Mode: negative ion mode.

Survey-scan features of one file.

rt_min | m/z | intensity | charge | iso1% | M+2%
4.69 | 620.105 | 6.6e1 | 1 | 40 | -
4.70 | 717.261 | 6.2e1 | - | - | -
4.73 | 454.013 | 6.5e1 | - | - | -
4.77 | 717.264 | 7.7e1 | 1 | 36 | -
4.79 | 594.081 | 6.8e2 | 1 | 29 | 15
4.79 | 341.112 | 2.3e2 | - | - | -
4.79 | 593.081 | 5.4e1 | - | - | -
4.80 | 389.120 | 1.2e2 | - | - | -
4.80 | 533.153 | 8.4e1 | - | - | -
4.82 | 753.206 | 5.9e1 | - | - | -
4.83 | 387.155 | 4.2e1 | - | - | -
4.84 | 753.215 | 5.3e1 | - | - | -
4.90 | 732.044 | 1.8e3 | 1 | 66 | 20
4.90 | 703.093 | 5.2e2 | 1 | 30 | 10
4.90 | 735.055 | 3.0e2 | 1 | 40 | 30
4.90 | 149.020 | 1.6e2 | - | - | -
4.90 | 309.096 | 1.1e2 | - | - | -
4.90 | 741.056 | 6.0e1 | - | - | -
4.90 | 1074.138 | 5.8e1 | - | - | -
4.90 | 193.048 | 4.5e1 | - | - | -
4.90 | 223.037 | 2.2e3 | - | - | -
4.90 | 339.065 | 8.8e2 | 1 | 16 | -
4.90 | 164.038 | 7.8e2 | - | - | -
4.90 | 208.031 | 3.9e2 | - | - | -
4.90 | 179.066 | 3.5e2 | - | - | -
4.90 | 438.987 | 3.4e2 | 1 | 32 | -
4.90 | 223.413 | 1.7e2 | - | - | -
4.90 | 225.057 | 1.6e2 | - | - | -
4.90 | 1073.121 | 1.1e2 | - | - | -
4.90 | 702.094 | 1.1e2 | - | - | -
4.90 | 728.049 | 1.0e2 | 1 | 40 | -
4.90 | 561.108 | 9.9e1 | - | - | -
4.90 | 209.039 | 7.5e1 | - | - | -
4.90 | 239.055 | 7.5e1 | - | - | -
4.90 | 711.129 | 7.5e1 | - | - | -
4.90 | 1071.127 | 7.3e1 | 1 | 82 | -
4.90 | 338.057 | 6.5e1 | - | - | -
4.91 | 677.117 | 2.0e3 | 1 | 38 | 21
4.91 | 427.092 | 3.9e2 | - | - | -
4.91 | 730.034 | 3.4e2 | - | - | -
4.91 | 731.041 | 3.0e2 | - | - | -
4.91 | 701.111 | 2.4e2 | 1 | 45 | -
4.91 | 222.049 | 1.8e2 | - | - | -
4.91 | 517.124 | 1.6e2 | - | - | -
4.91 | 225.061 | 1.4e2 | - | - | -
4.91 | 401.118 | 1.2e2 | 1 | 26 | -
4.91 | 165.050 | 1.2e2 | - | - | -
4.91 | 561.116 | 1.0e2 | - | - | -
4.91 | 163.035 | 7.9e1 | - | - | -
4.91 | 178.061 | 6.9e1 | - | - | -
4.91 | 147.042 | 6.2e1 | - | - | -
4.91 | 711.119 | 6.2e1 | - | - | -
4.91 | 1075.119 | 6.0e1 | - | - | -
4.91 | 1041.153 | 4.4e1 | 1 | 67 | -
4.92 | 455.990 | 1.0e2 | - | - | -
4.92 | 445.105 | 9.2e1 | - | - | -
4.92 | 428.101 | 8.7e1 | - | - | -
4.92 | 665.122 | 5.8e1 | - | - | -
4.92 | 807.286 | 5.4e1 | 1 | 36 | -
4.92 | 484.980 | 4.7e1 | - | - | -
4.93 | 483.983 | 2.3e2 | 1 | 25 | -
4.93 | 178.057 | 5.9e1 | - | - | -
4.94 | 394.999 | 8.1e1 | - | - | -
4.94 | 455.031 | 6.1e1 | - | - | -
4.96 | 492.047 | 1.8e3 | 1 | 24 | 16
4.96 | 495.061 | 7.3e1 | - | - | -
4.97 | 421.988 | 6.5e1 | - | - | -
4.97 | 533.158 | 5.8e1 | 1 | 30 | -
4.97 | 137.006 | 5.3e1 | - | - | -
4.97 | 465.925 | 4.7e1 | - | - | -
4.98 | 223.047 | 1.3e3 | - | - | -
4.98 | 164.040 | 6.6e2 | - | - | -
4.98 | 114.999 | 3.0e2 | - | - | -
4.98 | 701.104 | 1.4e2 | - | - | -
4.98 | 704.092 | 8.4e1 | - | - | -
4.98 | 163.039 | 5.4e1 | - | - | -
4.98 | 1126.043 | 5.0e1 | - | - | -
4.98 | 1071.112 | 4.7e1 | - | - | -
4.98 | 1125.034 | 4.2e1 | - | - | -
4.99 | 133.010 | 7.7e2 | - | - | -
4.99 | 525.988 | 6.4e1 | - | - | -
4.99 | 420.980 | 5.6e1 | - | - | -
5.00 | 463.929 | 8.3e1 | - | - | -
5.00 | 134.018 | 4.4e1 | - | - | -
5.01 | 137.006 | 5.4e1 | - | - | -
5.02 | 494.067 | 7.6e2 | 1 | 21 | -
5.04 | 401.114 | 4.5e1 | 1 | 26 | -
5.07 | 357.130 | 1.5e2 | - | - | -
5.07 | 519.171 | 6.4e1 | - | - | -
5.12 | 416.096 | 4.7e2 | 1 | 19 | 19
5.12 | 116.926 | 5.3e1 | - | - | -
5.13 | 469.206 | 1.6e2 | - | - | -
5.13 | 409.177 | 5.1e1 | - | - | -
5.14 | 469.199 | 1.5e2 | - | - | -
5.18 | 678.124 | 5.6e1 | - | - | -
5.18 | 450.081 | 9.4e1 | - | - | -
5.26 | 416.098 | 1.1e2 | - | - | -
5.26 | 501.154 | 6.4e1 | - | - | -
5.27 | 500.145 | 7.4e1 | - | - | -
5.28 | 462.057 | 4.2e3 | - | - | -
